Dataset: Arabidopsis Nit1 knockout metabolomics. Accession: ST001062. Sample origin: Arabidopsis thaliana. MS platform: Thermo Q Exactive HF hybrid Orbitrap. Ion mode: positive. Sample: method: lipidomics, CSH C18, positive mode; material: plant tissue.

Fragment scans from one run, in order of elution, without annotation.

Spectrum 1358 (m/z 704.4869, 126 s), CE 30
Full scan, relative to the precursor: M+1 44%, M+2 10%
184.0735 100
704.4879 11
86.0965 7
125.0002 3

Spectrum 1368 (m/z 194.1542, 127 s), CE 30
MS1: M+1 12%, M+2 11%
194.1541 100
135.0443 4
104.0708 2
98.0602 2
129.0730 1

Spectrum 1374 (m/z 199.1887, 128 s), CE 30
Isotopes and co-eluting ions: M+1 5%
199.1889 100
74.0964 2

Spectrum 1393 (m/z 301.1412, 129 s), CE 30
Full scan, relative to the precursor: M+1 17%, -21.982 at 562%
301.1432 100
106.0649 1
217.8103 1
245.0790 1
217.7915 1
107.0676 1
232.1659 1

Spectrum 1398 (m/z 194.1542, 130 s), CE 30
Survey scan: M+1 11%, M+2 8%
194.1542 100
135.0441 4
104.0710 2
98.0603 1
129.0731 1

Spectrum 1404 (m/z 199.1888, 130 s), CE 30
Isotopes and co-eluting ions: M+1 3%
199.1889 100
74.0965 1
100.0765 1

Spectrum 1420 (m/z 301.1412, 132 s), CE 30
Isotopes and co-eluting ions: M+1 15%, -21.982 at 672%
301.1432 100
219.1262 1

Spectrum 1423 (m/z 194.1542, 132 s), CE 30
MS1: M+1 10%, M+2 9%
194.1541 100
135.0442 3
104.0706 3
98.0602 1
129.0728 1

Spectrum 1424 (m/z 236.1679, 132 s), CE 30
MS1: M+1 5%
104.0707 100
236.1679 48
219.0475 31
171.1203 20
133.1041 15
135.0838 9
141.0006 6
143.0885 3

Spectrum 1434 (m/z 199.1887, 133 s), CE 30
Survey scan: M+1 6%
199.1889 100
74.0966 2
80.9480 1

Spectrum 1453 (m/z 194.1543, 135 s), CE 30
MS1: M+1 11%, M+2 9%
194.1541 100
135.0442 4
104.0709 2
98.0600 1
129.0734 1

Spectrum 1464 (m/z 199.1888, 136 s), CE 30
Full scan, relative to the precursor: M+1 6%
199.1889 100
74.0966 2

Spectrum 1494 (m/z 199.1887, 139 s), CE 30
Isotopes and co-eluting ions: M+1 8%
199.1889 100
74.0966 2

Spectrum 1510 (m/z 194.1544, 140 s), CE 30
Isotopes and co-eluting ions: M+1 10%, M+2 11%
194.1541 100
135.0441 4
104.0708 2
98.0600 1
129.0728 1

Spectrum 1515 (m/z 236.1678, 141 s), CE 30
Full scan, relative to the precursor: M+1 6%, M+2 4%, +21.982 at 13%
104.0708 100
236.1682 52
219.0480 49
171.1198 21
133.1043 17
141.0008 9
135.0838 5
219.1251 3
105.0733 3

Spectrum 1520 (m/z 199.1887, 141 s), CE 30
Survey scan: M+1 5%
199.1889 100
74.0965 1

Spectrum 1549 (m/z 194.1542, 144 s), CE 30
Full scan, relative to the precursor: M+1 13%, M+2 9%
194.1541 100
104.0708 5
135.0442 4
129.0728 2
98.0601 1

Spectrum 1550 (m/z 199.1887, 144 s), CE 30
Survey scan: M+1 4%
199.1889 100
74.0965 1
83.0855 1

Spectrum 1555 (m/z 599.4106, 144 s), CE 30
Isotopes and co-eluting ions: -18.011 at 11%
599.4097 100
221.1539 70
167.1069 49
165.0913 34
121.1013 27
233.1542 26
507.3482 20
93.0703 18
157.1015 17
119.0858 17
145.1011 17
107.0855 16
181.1226 15
133.1015 15
95.0858 14
159.1169 13
105.0701 13
203.1440 13

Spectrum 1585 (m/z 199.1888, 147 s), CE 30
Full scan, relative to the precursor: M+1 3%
199.1889 100
74.0965 2
80.9481 1

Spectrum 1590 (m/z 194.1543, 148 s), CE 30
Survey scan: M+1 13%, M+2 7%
194.1541 100
135.0441 4
104.0708 2
98.0601 2
129.0730 1

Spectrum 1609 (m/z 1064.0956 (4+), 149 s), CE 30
120.0810 100
70.0652 83
409.2208 73
86.0966 73
964.4999 63
508.2882 42
183.1496 39
211.1443 38
650.3616 37
965.5114 33
909.9805 30
1210.6365 28
778.4150 28
909.4734 27
425.2396 26
579.3240 26
1147.5972 25
1211.6283 23

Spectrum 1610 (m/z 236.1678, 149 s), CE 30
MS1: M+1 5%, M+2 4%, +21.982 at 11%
104.0708 100
236.1682 42
219.0478 40
171.1202 20
133.1043 13
141.0009 9
135.0838 5

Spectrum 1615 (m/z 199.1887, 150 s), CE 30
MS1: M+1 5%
199.1889 100
74.0965 1
80.9478 1

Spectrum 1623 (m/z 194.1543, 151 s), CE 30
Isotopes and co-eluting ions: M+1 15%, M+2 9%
194.1541 100
135.0441 4
104.0710 2
98.0601 1
129.0727 1

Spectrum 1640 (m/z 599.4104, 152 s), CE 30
221.1540 100
599.4098 100
165.0912 48
181.1230 29
119.0858 25
107.0857 24
145.1016 22
203.1436 21
133.1017 21
121.1014 18
507.3484 17
209.1329 11
183.1183 11
97.0651 11
157.1015 11
299.2013 10
161.1324 10
197.1333 10

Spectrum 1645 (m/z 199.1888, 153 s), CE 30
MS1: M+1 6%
199.1889 100
74.0963 2
100.0760 1

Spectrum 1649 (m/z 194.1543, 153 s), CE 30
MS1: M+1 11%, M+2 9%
194.1542 100
135.0442 4
104.0707 2
98.0599 1
129.0731 1

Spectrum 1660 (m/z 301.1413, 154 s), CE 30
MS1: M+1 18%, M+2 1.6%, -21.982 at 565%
301.1432 100
219.1147 1
106.0652 1

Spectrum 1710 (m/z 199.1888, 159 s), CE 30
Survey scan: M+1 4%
199.1889 100
74.0965 2

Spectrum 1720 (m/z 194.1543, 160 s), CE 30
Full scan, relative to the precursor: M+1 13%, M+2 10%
194.1541 100
135.0441 4
104.0706 2
98.0600 1
129.0729 1

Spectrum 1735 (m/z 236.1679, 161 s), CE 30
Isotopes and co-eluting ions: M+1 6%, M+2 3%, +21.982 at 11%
104.0708 100
236.1680 45
219.0478 33
171.1202 16
133.1046 10
141.0010 9
135.0837 4

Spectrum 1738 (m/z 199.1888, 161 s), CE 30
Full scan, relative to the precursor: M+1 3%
199.1889 100
74.0966 2
80.9479 1

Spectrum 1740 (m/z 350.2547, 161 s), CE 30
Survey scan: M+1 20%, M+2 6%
171.1201 100
133.1044 49
350.2500 32
143.0886 16
218.1570 16
105.0732 13
135.0834 12

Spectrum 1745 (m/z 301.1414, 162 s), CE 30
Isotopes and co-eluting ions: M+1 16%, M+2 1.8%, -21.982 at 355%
301.1424 100

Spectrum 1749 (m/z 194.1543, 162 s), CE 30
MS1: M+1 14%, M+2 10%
194.1541 100
135.0443 3
104.0709 2
98.0603 1
129.0730 1

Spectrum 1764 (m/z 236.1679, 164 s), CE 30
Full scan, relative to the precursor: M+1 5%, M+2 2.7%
104.0708 100
236.1686 40
219.0477 33
171.1200 21
133.1048 13
141.0008 9
135.0838 4
143.0890 4

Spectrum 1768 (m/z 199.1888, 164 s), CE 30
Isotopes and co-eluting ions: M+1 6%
199.1889 100
74.0967 1

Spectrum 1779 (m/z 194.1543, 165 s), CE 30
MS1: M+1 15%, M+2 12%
194.1541 100
135.0443 4
104.0707 3
129.0730 1
98.0602 1

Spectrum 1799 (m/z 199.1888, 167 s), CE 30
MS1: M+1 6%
199.1889 100
74.0964 2
100.0757 1

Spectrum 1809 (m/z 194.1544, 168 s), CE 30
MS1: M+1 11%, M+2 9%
194.1542 100
135.0441 4
104.0708 3
129.0732 1
98.0600 1

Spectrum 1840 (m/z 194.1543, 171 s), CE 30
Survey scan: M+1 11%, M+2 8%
194.1542 100
135.0440 4
104.0710 2
98.0605 2
129.0729 1

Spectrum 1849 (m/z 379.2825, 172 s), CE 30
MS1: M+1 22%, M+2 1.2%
379.2823 100
217.9457 1

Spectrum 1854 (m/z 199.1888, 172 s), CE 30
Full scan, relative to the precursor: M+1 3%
199.1890 100
74.0966 2

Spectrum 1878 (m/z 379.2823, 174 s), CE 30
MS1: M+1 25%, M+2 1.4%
379.2823 100
217.9304 1

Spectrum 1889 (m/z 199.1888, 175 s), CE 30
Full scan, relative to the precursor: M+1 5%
199.1889 100
74.0964 2
100.0760 1

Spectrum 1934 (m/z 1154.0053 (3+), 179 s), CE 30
372.1590 100
86.0965 64
485.2431 55
390.1694 44
354.1483 25
1304.2922 24
1230.7596 24
289.1216 23
1479.8612 22
604.3008 22
120.0809 20
1480.3591 19
261.1266 19
1304.7938 18
503.2530 18
373.1618 18
176.0377 16
1231.2606 16

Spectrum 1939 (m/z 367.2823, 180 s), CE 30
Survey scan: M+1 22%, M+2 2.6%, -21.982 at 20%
367.2823 100
217.8107 1

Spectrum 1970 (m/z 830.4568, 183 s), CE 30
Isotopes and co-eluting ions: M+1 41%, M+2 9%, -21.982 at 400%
830.4556 100
371.1808 20
184.0735 15
507.1735 14
550.2156 11
485.1920 11
167.9800 9
453.1661 6
504.2472 4
124.9379 4
185.9908 3
176.9927 3
461.2016 3
787.4109 2
226.0224 2
528.2292 2
685.4678 2
86.0964 2

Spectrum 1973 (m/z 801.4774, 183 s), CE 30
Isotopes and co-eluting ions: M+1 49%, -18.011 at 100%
715.4036 100
801.4708 29
437.1791 14
519.2930 14
783.4631 7

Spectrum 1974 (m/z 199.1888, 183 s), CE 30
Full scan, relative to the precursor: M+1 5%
199.1889 100
74.0967 1

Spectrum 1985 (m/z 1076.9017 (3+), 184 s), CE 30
404.1490 100
291.0648 64
489.2785 59
86.0966 58
376.1537 57
675.3581 53
774.4067 51
503.2168 47
873.4949 34
685.3214 32
176.0378 23
572.2393 22
432.2573 21
1073.6115 20
159.0919 19
358.1421 18
276.1555 17
775.4008 15

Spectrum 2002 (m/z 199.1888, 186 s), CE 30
199.1889 100
74.0964 1
100.0757 1

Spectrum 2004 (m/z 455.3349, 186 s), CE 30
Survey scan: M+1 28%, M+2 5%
455.3347 100
113.8381 1

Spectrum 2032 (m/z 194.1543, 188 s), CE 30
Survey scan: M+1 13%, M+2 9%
194.1542 100
104.0707 5
135.0440 3
129.0732 2
98.0603 2

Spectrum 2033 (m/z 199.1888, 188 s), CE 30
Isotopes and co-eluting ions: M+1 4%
199.1890 100
74.0967 2
100.0759 1

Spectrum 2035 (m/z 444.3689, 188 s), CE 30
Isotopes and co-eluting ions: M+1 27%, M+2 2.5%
285.6558 100
329.0932 97
162.3824 91
137.5457 89
99.4329 86
325.9414 85

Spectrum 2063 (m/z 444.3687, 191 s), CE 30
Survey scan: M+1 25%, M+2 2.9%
201.9028 100
261.7816 96
235.2649 92
234.2946 90

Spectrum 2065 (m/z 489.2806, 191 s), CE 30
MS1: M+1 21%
421.2926 100
90.9769 25

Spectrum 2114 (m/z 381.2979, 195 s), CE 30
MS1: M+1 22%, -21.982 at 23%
381.2978 100
381.1822 1
381.4135 1
381.2059 1

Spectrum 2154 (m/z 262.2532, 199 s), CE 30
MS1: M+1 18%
262.2532 100
262.1863 1
262.3186 1

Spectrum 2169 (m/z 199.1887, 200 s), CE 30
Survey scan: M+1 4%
199.1889 100
74.0966 1
100.0755 1

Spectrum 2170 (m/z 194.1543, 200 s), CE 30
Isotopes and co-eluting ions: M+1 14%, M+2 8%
194.1541 100
104.0707 3
135.0441 3
129.0733 2
98.0603 2

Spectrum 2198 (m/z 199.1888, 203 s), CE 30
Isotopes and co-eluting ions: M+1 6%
199.1888 100
74.0964 1

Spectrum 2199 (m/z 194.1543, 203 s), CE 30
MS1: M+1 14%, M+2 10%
194.1541 100
135.0442 4
104.0709 3
98.0598 1
129.0732 1

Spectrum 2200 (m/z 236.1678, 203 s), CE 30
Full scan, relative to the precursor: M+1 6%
104.0707 100
236.1680 44
219.0475 36
171.1202 20
133.1046 12
141.0008 10
135.0834 8
143.0882 4

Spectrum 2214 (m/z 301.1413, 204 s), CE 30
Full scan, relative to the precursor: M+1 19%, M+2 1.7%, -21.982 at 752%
301.1425 100
106.0655 1

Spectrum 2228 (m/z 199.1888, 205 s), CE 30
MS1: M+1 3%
199.1888 100
74.0964 2
100.0756 1

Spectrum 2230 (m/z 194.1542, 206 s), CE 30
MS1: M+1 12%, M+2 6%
194.1541 100
104.0707 4
135.0444 4
129.0735 2
98.0602 2

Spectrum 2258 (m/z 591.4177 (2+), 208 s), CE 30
591.4175 100
147.8470 1
499.3549 1

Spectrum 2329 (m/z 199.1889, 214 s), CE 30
199.1890 100
74.0965 2
100.0758 1

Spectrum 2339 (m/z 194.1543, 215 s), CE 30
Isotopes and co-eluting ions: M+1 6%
194.1542 100
104.0707 5
135.0442 3
129.0730 2
98.0599 1

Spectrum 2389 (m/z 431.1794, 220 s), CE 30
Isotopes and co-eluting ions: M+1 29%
431.1790 100
184.0735 4
416.1561 2
415.1473 1

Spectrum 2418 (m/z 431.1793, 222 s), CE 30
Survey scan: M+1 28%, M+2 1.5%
431.1789 100
184.0737 4
416.1575 1
415.1516 1
